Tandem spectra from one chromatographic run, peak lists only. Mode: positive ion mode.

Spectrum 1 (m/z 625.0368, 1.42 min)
269.939	2.1
287.947	2.5
329.956	2.1
331.951	3.0
333.949	2.0
351.961	2.0
393.971	4.5
413.978	3.9
415.974	3.0
455.992	4.2
475.994	7.2
477.989	9.7
478.995	2.8
540.005	17.7
541.009	5.3
558.016	6.8
559.025	2.4
622.029	100.0
623.033	38.4

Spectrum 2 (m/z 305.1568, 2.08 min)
94.043	14.6
95.045	9.9
97.066	7.3
109.063	12.9
112.129	8.9
119.088	12.0
122.035	20.2
137.060	41.8
138.061	31.7
151.038	8.0
152.074	8.9
175.027	7.5
181.060	6.3
213.051	4.7
222.169	8.0
225.064	7.5
225.097	8.9
227.058	8.0
235.040	7.0
270.862	7.3
305.156	100.0

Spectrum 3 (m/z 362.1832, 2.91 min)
121.063	9.0
123.038	11.6
128.063	17.6
131.052	9.7
137.061	29.7
140.048	25.4
151.118	9.0
155.070	15.2
161.087	10.9
165.072	23.5
167.071	12.6
169.050	8.6
171.027	8.8
175.075	11.2
177.086	11.2
177.956	9.0
181.050	100.0
181.086	18.1
182.055	20.4
204.076	9.7
207.095	14.0
210.071	9.5
222.073	8.8
232.078	10.2
233.079	8.8
237.088	11.2
253.096	11.9
300.161	8.8

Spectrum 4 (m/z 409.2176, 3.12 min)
95.051	9.9
95.084	9.4
134.098	9.1
138.143	9.9
149.058	9.4
152.062	12.1
154.077	9.7
172.115	14.8
179.105	15.3
184.067	12.1
186.058	9.7
207.073	11.3
221.126	10.8
225.100	11.0
243.055	11.6
260.055	9.9
263.084	10.8
266.059	11.3
295.100	9.7
316.156	9.4
346.207	9.9
381.217	9.9
389.196	13.2
391.210	26.3
392.219	12.4
393.221	9.4
407.208	32.0
409.219	100.0

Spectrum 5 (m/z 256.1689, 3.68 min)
97.068	7.5
105.072	5.9
107.045	6.3
107.086	7.3
109.061	7.8
110.068	6.1
112.051	6.7
119.090	6.7
121.067	7.5
128.062	6.1
130.033	5.5
132.086	5.3
145.057	7.8
148.122	6.5
150.077	6.7
152.063	35.1
163.044	6.9
165.068	49.2
165.176	7.8
166.076	27.6
166.121	5.5
167.084	100.0
168.088	29.2
169.066	6.3
169.087	5.9
202.025	7.3
213.084	6.3
227.059	6.1

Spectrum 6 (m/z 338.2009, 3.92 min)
93.050	25.7
95.047	19.6
109.064	18.2
123.082	27.0
127.076	20.9
131.078	22.3
133.076	24.3
137.106	20.9
149.098	23.6
157.075	20.3
159.078	20.3
159.118	35.8
167.072	25.7
189.124	14.9
190.130	25.7
195.033	20.9
209.048	20.9
215.150	20.9
249.143	14.9
272.089	21.6
279.153	20.9
291.159	29.0
319.192	48.6
338.201	100.0

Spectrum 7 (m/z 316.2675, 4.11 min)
85.100	2.4
95.084	3.4
137.131	2.0
155.143	12.0
156.148	3.3
212.201	100.0
213.205	13.6
214.208	2.3

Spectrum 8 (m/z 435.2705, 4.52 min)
81.069	3.4
95.053	3.4
104.064	3.8
109.063	3.2
125.072	2.9
125.098	7.1
139.048	3.3
161.054	3.8
163.156	3.1
170.015	3.1
180.077	3.2
184.129	4.0
187.113	3.2
201.052	3.0
205.193	3.2
207.138	3.5
227.128	5.0
247.128	5.8
250.075	4.1
263.092	4.5
265.154	3.0
266.082	3.4
331.685	3.4
389.178	3.5
419.396	3.0
433.218	8.1
433.259	10.9
435.270	100.0

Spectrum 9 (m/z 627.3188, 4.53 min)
127.080	3.0
133.085	4.6
147.044	3.0
151.042	3.0
173.102	4.6
177.090	3.7
177.112	4.6
181.082	3.0
187.114	3.1
191.067	4.5
207.102	5.3
209.084	3.6
211.091	5.6
217.123	3.7
237.134	3.6
255.114	3.8
256.100	3.3
315.190	3.6
322.137	3.1
345.159	3.1
357.190	3.0
395.113	3.0
479.987	3.3
586.167	3.3
624.032	7.8
625.323	5.6
625.372	3.6
627.319	100.0

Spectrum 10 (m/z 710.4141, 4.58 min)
89.059	26.2
119.052	13.2
133.088	29.8
147.048	13.0
149.045	29.3
151.023	14.2
151.101	12.0
163.080	20.6
167.054	100.0
168.055	13.5
169.038	18.6
177.039	13.0
177.112	26.5
193.069	20.6
195.049	17.6
196.052	13.2
203.127	12.5
206.131	12.0
207.104	32.8
237.101	11.7
281.115	11.5
309.170	10.9
351.207	14.8
365.158	11.5
707.433	12.5
708.379	16.3
708.487	15.5
710.415	24.4

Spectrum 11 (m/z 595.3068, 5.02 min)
82.072	9.3
97.099	11.0
109.100	9.9
137.058	15.3
142.938	17.8
144.940	9.6
145.100	10.1
161.056	9.6
167.071	16.7
187.094	10.1
200.209	9.6
209.080	12.6
221.113	9.9
227.132	11.2
237.195	9.3
249.117	14.0
265.100	9.9
292.892	12.9
293.176	12.6
311.126	100.0
312.129	28.8
313.119	11.5
376.183	11.5
377.193	15.9
412.200	11.2
454.506	10.1
593.322	19.2
595.311	24.9

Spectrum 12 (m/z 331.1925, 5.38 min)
67.997	4.1
79.052	3.7
91.051	4.1
93.070	7.5
95.084	4.1
105.033	61.7
106.037	7.9
107.074	3.6
109.065	4.6
124.090	4.1
139.022	4.1
147.081	4.6
149.012	4.1
149.032	3.7
149.059	100.0
149.096	3.8
150.061	13.4
151.115	4.6
153.026	4.9
161.134	3.7
170.062	4.2
187.146	3.8
215.126	3.8
268.261	12.1
268.318	4.2
269.265	8.6
274.251	7.1
292.266	5.4

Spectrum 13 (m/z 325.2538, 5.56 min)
95.036	39.3
97.101	35.9
139.118	37.1
142.933	35.9
216.091	49.4
223.153	38.2
244.093	33.7
251.068	34.8
280.156	33.7
280.987	41.6
308.289	22.5
325.255	100.0

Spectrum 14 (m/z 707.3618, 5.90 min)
99.045	1.3
115.073	1.7
125.095	2.2
131.071	2.3
133.088	1.6
177.110	3.4
184.075	2.2
189.110	2.4
227.126	4.4
283.173	1.2
303.135	1.3
309.282	1.7
333.210	1.5
351.221	1.3
353.206	1.5
481.292	1.4
498.277	1.3
587.422	4.0
588.408	1.6
605.423	8.5
606.425	6.2
607.428	12.0
608.433	3.3
704.437	1.6
705.300	1.3
705.360	1.8
705.403	1.8
707.361	100.0

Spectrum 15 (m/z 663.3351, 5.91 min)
89.092	1.1
112.089	1.1
133.088	1.5
147.115	1.3
163.117	1.6
163.145	1.4
184.073	2.3
189.112	1.5
225.130	1.2
227.129	1.1
257.159	1.4
265.157	1.2
291.193	1.3
309.129	1.3
309.275	1.5
315.225	1.7
357.137	1.1
369.167	1.6
371.155	1.1
458.292	1.2
543.388	3.9
544.383	1.8
561.397	4.0
562.397	3.6
563.403	5.1
583.377	1.5
661.375	1.6
663.335	100.0

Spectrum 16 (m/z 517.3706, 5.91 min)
99.041	2.3
99.083	2.3
107.083	2.6
109.068	2.0
112.041	2.7
121.065	2.3
125.099	2.1
149.135	2.8
167.109	2.0
184.073	7.2
189.123	3.0
195.138	2.3
207.105	2.3
213.114	2.2
240.269	4.8
258.279	100.0
259.280	18.6
260.284	2.4
293.130	3.3
419.098	2.0
468.302	3.6
515.358	3.1
517.369	27.2

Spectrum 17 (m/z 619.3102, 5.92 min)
133.084	3.4
153.090	3.0
189.111	2.5
209.945	2.4
217.147	2.1
227.127	3.7
269.938	2.0
289.943	2.3
291.941	2.6
311.949	2.0
331.949	3.2
351.957	4.1
363.248	2.0
369.229	2.7
393.974	7.2
395.966	2.5
413.983	3.5
415.972	3.3
455.989	5.4
475.994	4.8
477.988	7.5
499.361	4.4
500.366	5.0
540.003	20.9
541.010	3.0
558.016	7.7
599.344	2.5
619.308	100.0

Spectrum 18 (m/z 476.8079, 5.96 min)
89.057	26.2
121.064	61.5
122.066	29.7
131.070	17.1
133.087	18.2
147.080	20.6
157.100	16.8
171.061	15.9
177.113	35.0
200.100	20.3
233.191	73.2
244.129	14.4
273.131	19.7
277.216	23.2
278.219	14.4
283.262	26.5
363.178	25.0
364.178	14.4
391.219	16.5
399.309	83.8
400.308	17.7
407.205	70.0
422.221	18.8
451.228	65.3
473.339	14.1
474.346	45.6
475.274	100.0

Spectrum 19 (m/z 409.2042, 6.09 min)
91.054	52.3
105.069	2.2
107.088	3.4
116.105	2.4
123.116	2.7
135.104	2.6
233.192	6.9
249.169	3.0
257.043	2.1
300.198	12.9
320.258	100.0
321.262	3.7
395.180	2.1

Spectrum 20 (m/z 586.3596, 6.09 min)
89.056	35.0
91.056	35.9
95.085	41.7
111.067	34.0
123.049	35.9
137.096	34.0
145.069	35.9
150.139	41.7
153.090	58.3
165.087	60.2
190.174	35.9
213.113	35.9
217.158	37.9
218.092	38.8
227.126	43.7
227.200	54.4
243.119	41.7
257.078	36.9
285.179	35.0
296.292	35.9
309.284	72.8
452.242	36.9
469.347	40.8
503.325	98.1
539.289	36.9
583.374	100.0
584.365	37.9
584.401	59.2

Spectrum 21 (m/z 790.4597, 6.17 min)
133.086	4.7
145.103	5.0
177.116	3.6
178.117	3.0
184.072	3.5
203.105	3.0
227.128	3.2
227.201	29.6
228.203	6.1
235.135	3.4
247.208	3.3
283.174	2.7
291.230	2.6
303.170	2.6
317.198	3.0
325.272	3.3
331.153	2.7
365.226	2.7
407.202	2.4
427.208	2.7
459.220	2.5
673.487	2.8
689.530	3.1
693.475	100.0
694.479	45.4
695.480	12.4
696.496	2.6
707.492	5.3

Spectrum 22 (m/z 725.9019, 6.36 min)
89.058	34.2
115.060	9.6
119.051	38.5
133.086	100.0
144.076	18.0
145.067	13.5
147.047	32.9
159.101	16.2
163.078	21.8
166.089	9.3
175.095	9.5
177.112	43.0
187.114	12.2
189.095	9.6
207.104	29.5
221.139	21.7
223.064	27.7
225.043	10.3
227.126	11.4
239.150	10.3
247.208	16.8
251.132	16.5
252.132	10.2
283.175	20.5
291.232	11.6
701.332	13.9
722.379	16.9
723.379	9.5

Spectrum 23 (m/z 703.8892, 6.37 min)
89.058	42.5
115.074	12.6
119.052	40.3
133.085	100.0
144.078	18.3
145.067	23.3
147.046	50.2
149.044	11.8
159.101	15.6
163.077	34.4
166.089	11.0
175.096	10.6
177.113	51.4
188.104	12.8
189.096	21.4
207.104	43.8
221.138	29.2
223.064	35.9
225.044	33.3
233.121	10.5
251.130	23.5
283.174	14.9
299.060	10.5
319.223	11.1
331.171	11.1
419.226	10.7
657.315	11.5
701.338	20.4

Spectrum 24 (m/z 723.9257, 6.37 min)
87.043	15.1
89.059	39.8
103.021	10.3
115.073	19.2
119.052	40.9
133.085	100.0
144.076	13.7
145.067	16.0
147.045	27.8
159.101	24.0
163.078	21.8
165.085	12.4
167.107	12.0
177.111	53.9
184.074	15.0
207.106	37.8
209.118	11.5
221.138	21.6
223.062	22.0
225.045	10.6
233.120	12.0
251.130	29.6
283.177	20.3
291.231	35.5
427.209	15.0
701.340	14.6
721.376	93.2
722.379	69.1

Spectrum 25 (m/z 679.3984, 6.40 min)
89.059	8.0
115.075	2.8
119.050	6.8
133.086	18.8
147.049	5.4
147.080	2.9
163.077	6.1
177.114	5.2
178.117	3.6
184.074	4.4
189.095	5.3
207.107	5.6
221.139	2.8
223.062	2.8
225.046	4.8
231.142	3.6
247.205	3.7
251.131	4.8
265.163	2.9
273.219	2.8
283.174	3.2
291.235	6.8
295.158	4.3
299.059	4.2
355.134	3.0
676.458	3.3
677.350	100.0
677.464	3.5

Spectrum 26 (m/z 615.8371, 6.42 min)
77.005	16.9
89.059	54.6
115.074	14.4
119.055	26.3
133.086	100.0
145.068	19.1
147.048	25.6
163.079	43.6
175.090	13.7
177.112	47.2
189.097	19.1
207.106	37.5
208.106	22.2
221.137	18.9
223.066	22.0
225.043	31.9
227.131	13.9
231.138	14.2
249.080	25.4
251.061	13.0
251.181	15.3
283.174	14.6
319.222	17.5
375.201	14.4
463.250	17.7
532.385	38.2
533.388	33.7
613.287	16.4

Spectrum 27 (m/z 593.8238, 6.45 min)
89.060	34.7
125.100	48.6
133.087	65.3
147.049	54.2
163.081	41.0
177.112	34.7
207.105	100.0
214.137	27.8
221.133	36.1
225.042	33.3
226.045	45.1
240.136	32.6
242.106	43.8
247.205	28.5
251.130	28.5
253.217	28.5
255.244	37.5
299.065	63.9
301.062	42.4
357.231	38.9
375.202	48.6
408.299	33.3
413.324	47.9
517.361	41.7
570.271	27.8
591.296	29.2
591.343	54.9
591.414	34.0

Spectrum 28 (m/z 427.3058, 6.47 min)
93.069	3.3
95.084	9.5
97.100	3.0
99.044	2.1
107.084	3.0
109.101	4.3
111.042	2.8
121.101	3.8
123.117	2.3
133.101	3.2
135.113	2.4
137.134	2.1
147.116	3.7
149.131	2.2
175.151	2.2
245.228	4.1
263.236	4.6
309.278	100.0
310.282	25.6
311.285	2.1
322.310	66.1
323.313	16.6
324.320	4.3

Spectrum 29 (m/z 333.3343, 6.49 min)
90.862	2.1
91.053	59.4
92.056	8.2
113.060	2.0
119.086	7.5
145.098	2.4
147.116	2.2
149.061	2.4
240.268	100.0
241.271	21.1
333.332	13.0

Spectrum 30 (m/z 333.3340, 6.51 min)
91.053	100.0
92.057	10.0
93.060	2.1
119.084	16.2
133.101	2.1
156.103	2.1
183.077	2.1
212.236	2.9
227.179	2.1
229.107	2.2
240.269	85.5
241.270	23.1
242.277	2.6
333.335	17.9

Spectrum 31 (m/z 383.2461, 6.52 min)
97.069	5.3
107.075	6.9
108.090	5.3
109.064	5.5
123.122	5.8
149.093	5.3
152.061	10.3
153.053	6.6
153.068	7.1
175.152	5.3
207.060	4.9
207.180	5.1
233.038	25.4
251.048	19.2
255.091	5.2
261.267	5.3
283.259	26.3
296.295	5.1
297.282	7.1
310.305	6.2
322.308	5.6
324.325	52.7
325.328	11.4
327.078	100.0
328.077	19.4
363.245	4.9
369.125	6.5
381.334	6.4

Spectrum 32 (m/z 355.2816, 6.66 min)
121.103	9.7
128.041	8.3
135.052	10.8
145.094	7.8
151.112	5.8
161.135	7.8
171.004	8.3
197.046	7.1
197.130	6.9
247.245	8.3
277.206	10.1
295.138	7.6
295.231	9.4
324.321	15.9
325.229	6.9
325.327	4.6
338.335	5.8
351.007	6.9
353.353	19.6
355.283	100.0

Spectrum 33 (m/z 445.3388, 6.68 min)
83.051	6.2
91.052	4.0
95.084	8.5
109.072	2.4
111.042	2.5
129.052	7.4
133.100	3.5
135.118	2.6
147.065	2.9
147.119	2.5
161.137	2.3
175.148	3.3
189.165	2.7
227.146	2.3
245.229	2.7
263.238	3.7
264.245	2.9
283.262	2.8
309.276	4.7
310.282	6.1
311.287	2.9
323.290	2.7
324.305	3.2
369.297	2.7
409.296	2.8
443.263	4.1
443.335	100.0
445.338	6.5

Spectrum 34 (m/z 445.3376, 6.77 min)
91.063	2.5
93.070	4.3
96.075	2.7
99.044	4.6
105.068	3.1
111.044	5.3
121.101	6.4
123.115	5.9
129.051	5.1
133.101	2.5
135.077	2.6
135.117	2.6
147.061	2.7
147.115	3.6
149.131	2.5
165.074	4.6
175.119	2.6
183.108	2.5
242.127	2.9
265.255	5.9
283.262	3.9
309.280	16.5
310.284	12.0
407.266	3.0
443.265	3.7
443.333	100.0
443.712	2.6
445.337	8.6

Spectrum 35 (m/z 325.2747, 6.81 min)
77.008	2.4
92.046	2.3
93.072	2.3
95.084	3.5
125.025	2.3
137.093	2.0
184.206	11.2
186.221	100.0
187.224	12.9
188.194	2.1
239.203	2.2

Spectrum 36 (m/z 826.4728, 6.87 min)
87.043	9.4
89.059	38.4
115.075	18.0
119.052	43.3
133.086	100.0
144.075	8.4
145.068	17.2
147.048	41.6
155.100	8.1
159.102	14.0
163.078	32.0
166.089	11.9
167.055	14.6
175.096	8.3
177.112	55.6
189.094	25.4
195.052	7.9
207.105	37.3
221.139	17.7
233.119	15.4
251.131	25.9
265.165	8.5
281.053	9.2
283.176	11.8
297.083	7.8
299.063	31.2
823.450	21.7
824.449	14.6

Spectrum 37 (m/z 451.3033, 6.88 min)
75.944	3.7
82.040	3.8
91.037	3.4
135.057	3.5
135.116	3.0
142.170	3.1
145.105	6.2
148.100	3.2
185.117	3.0
187.146	3.3
189.184	4.2
201.126	3.1
243.117	3.6
255.098	3.2
263.186	3.1
300.240	3.1
305.202	4.0
315.240	4.4
326.142	3.6
335.176	3.6
335.224	3.3
354.313	3.3
357.230	3.1
365.290	3.1
373.272	3.3
448.797	3.9
449.292	3.7
451.302	100.0

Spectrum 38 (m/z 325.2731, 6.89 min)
95.084	2.0
105.069	4.0
138.068	2.0
162.046	2.1
184.206	13.6
185.208	2.1
186.222	100.0
187.225	9.7
212.236	2.3
308.297	5.1

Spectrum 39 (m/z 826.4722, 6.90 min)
89.058	46.9
115.073	14.5
119.051	42.0
133.086	100.0
144.076	12.1
145.067	12.5
147.046	30.1
159.100	20.0
163.079	40.2
167.054	12.2
177.112	53.2
187.117	9.4
189.095	11.5
191.074	11.2
195.054	12.3
207.104	36.1
221.137	12.9
225.045	9.6
233.121	10.0
251.132	12.3
281.051	14.6
283.173	20.7
299.062	25.4
300.063	11.1
327.206	10.5
823.457	15.7
823.531	11.6
824.457	12.2

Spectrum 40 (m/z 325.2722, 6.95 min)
77.036	2.4
85.098	2.1
91.051	2.2
95.086	2.4
107.062	2.2
107.084	2.2
119.085	2.5
163.110	2.7
184.206	13.0
186.222	100.0
187.225	8.1
280.163	2.4
312.076	2.0
323.260	2.4

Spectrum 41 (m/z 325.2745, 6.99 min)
117.075	2.3
184.204	16.0
186.221	100.0
187.225	14.4
323.190	2.6

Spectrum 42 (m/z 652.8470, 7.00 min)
89.059	52.8
115.075	14.6
119.052	84.4
133.086	100.0
134.089	14.4
145.068	28.9
147.047	56.9
148.047	12.1
159.100	17.3
163.078	49.7
166.091	13.3
167.055	28.2
177.112	56.1
189.095	26.2
195.051	18.0
207.104	71.5
221.138	13.2
233.120	15.2
251.131	31.1
281.050	16.1
283.176	13.8
297.084	16.4
299.062	73.9
300.063	22.9
573.434	11.8

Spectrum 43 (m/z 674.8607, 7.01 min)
89.059	49.1
115.075	14.7
119.052	50.1
133.086	100.0
145.068	15.0
147.047	43.1
148.049	10.6
149.044	14.0
163.079	39.9
167.056	21.6
177.112	31.6
189.095	15.2
195.051	11.9
207.105	48.9
208.107	11.4
221.140	13.5
225.041	17.2
231.143	11.0
251.132	25.8
281.049	18.6
283.174	15.7
283.263	13.8
297.083	11.3
299.061	63.1
300.062	10.5
643.275	15.7

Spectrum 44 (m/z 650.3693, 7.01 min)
89.059	51.2
115.075	13.0
119.053	63.2
133.085	100.0
134.090	9.4
145.067	19.7
147.048	55.5
159.100	10.4
163.078	45.2
165.058	8.3
167.055	33.3
169.035	8.5
177.113	36.5
189.095	10.1
191.073	17.1
195.051	16.7
207.104	56.4
221.139	9.7
251.130	26.3
281.051	13.9
283.176	8.3
299.063	68.0
300.062	21.9
301.061	14.1
331.172	7.8
375.198	8.5
573.430	8.9
643.280	11.0

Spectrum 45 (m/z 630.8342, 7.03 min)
89.059	68.2
103.022	17.4
119.052	91.5
133.086	100.0
145.068	39.4
147.047	91.0
149.043	19.8
163.079	65.4
167.055	51.2
169.033	15.6
177.112	43.3
189.094	31.5
191.072	15.6
207.104	75.0
225.043	15.4
251.130	34.5
281.052	37.1
299.061	89.0
300.063	25.0

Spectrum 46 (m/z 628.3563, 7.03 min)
89.059	63.6
119.052	100.0
120.052	16.6
121.031	14.4
133.085	95.1
143.088	12.2
145.066	25.9
147.046	59.4
159.102	14.2
163.080	55.5
167.054	52.9
169.034	18.6
177.111	59.9
181.088	12.4
189.092	30.4
191.073	18.9
195.051	21.0
205.127	13.8
207.105	67.0
225.045	17.7
231.141	12.8
251.133	44.4
281.051	15.7
297.084	14.4
299.060	86.4
300.060	15.8
301.062	14.5

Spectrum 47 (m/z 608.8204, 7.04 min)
89.060	52.8
119.052	56.2
133.085	100.0
145.068	33.9
147.048	52.3
163.078	46.2
165.059	10.1
167.055	19.6
177.112	31.5
189.094	12.0
207.104	53.8
221.068	12.0
239.096	9.8
251.131	20.3
281.053	20.5
299.064	47.8
300.064	13.4
301.057	10.9
331.175	10.0
529.406	13.5

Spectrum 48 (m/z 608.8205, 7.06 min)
89.059	76.8
90.061	23.9
119.053	73.2
133.084	100.0
145.070	21.1
147.048	73.9
149.045	32.5
149.132	20.7
161.097	22.9
163.080	22.1
164.080	24.3
167.053	28.6
177.113	69.6
181.085	27.1
207.103	31.8
208.108	28.9
227.202	29.3
239.096	31.1
251.056	22.9
251.129	21.1
269.248	21.8
281.247	26.1
299.060	71.4
300.063	20.7
301.060	26.1
529.404	60.4
530.412	44.3
606.431	25.0

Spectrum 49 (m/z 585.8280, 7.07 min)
89.059	72.0
119.051	100.0
133.085	71.7
145.065	23.0
147.047	72.8
148.049	16.4
163.079	63.8
165.059	19.3
167.058	37.7
168.059	16.7
177.114	28.9
189.092	20.7
195.051	18.1
207.102	17.9
225.043	32.6
233.136	18.4
251.131	27.2
263.124	17.0
283.261	42.2
299.062	85.0
319.194	15.6
333.177	15.9
511.186	18.4
539.197	18.7

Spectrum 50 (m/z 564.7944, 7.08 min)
89.059	48.8
119.052	100.0
133.086	61.1
145.067	28.1
147.047	75.8
149.043	22.6
163.080	50.1
167.055	58.3
177.112	58.3
189.097	27.8
195.049	47.8
207.106	47.8
209.108	22.3
221.135	33.3
225.042	24.7
251.129	29.7
299.062	79.8
300.061	26.0
427.337	28.1
485.380	62.2
486.384	26.2
539.189	26.2
555.217	22.0

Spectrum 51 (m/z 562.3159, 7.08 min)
89.059	71.9
119.053	78.7
133.086	56.9
134.088	28.1
146.066	24.9
147.047	72.3
149.046	30.8
163.077	100.0
167.055	49.8
168.060	30.0
177.113	54.9
189.094	36.0
195.051	32.4
205.132	31.2
207.104	61.7
225.039	29.6
251.060	29.2
281.242	24.9
283.258	39.9
299.060	69.2
300.065	42.7
307.255	25.7
339.188	27.7
427.345	37.5
485.377	39.1
559.378	54.9

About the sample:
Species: Homo sapiens
Acquired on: maXis
Run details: time: clinic visit; method: reverse phase C18, ESI positive, maXis Impact HD; clinical group: transplant recipients, chronic illness; side: Left; material: hand skin swab; extract: methanol 100%; treatment: immunosuppressant therapy after organ transplant
Data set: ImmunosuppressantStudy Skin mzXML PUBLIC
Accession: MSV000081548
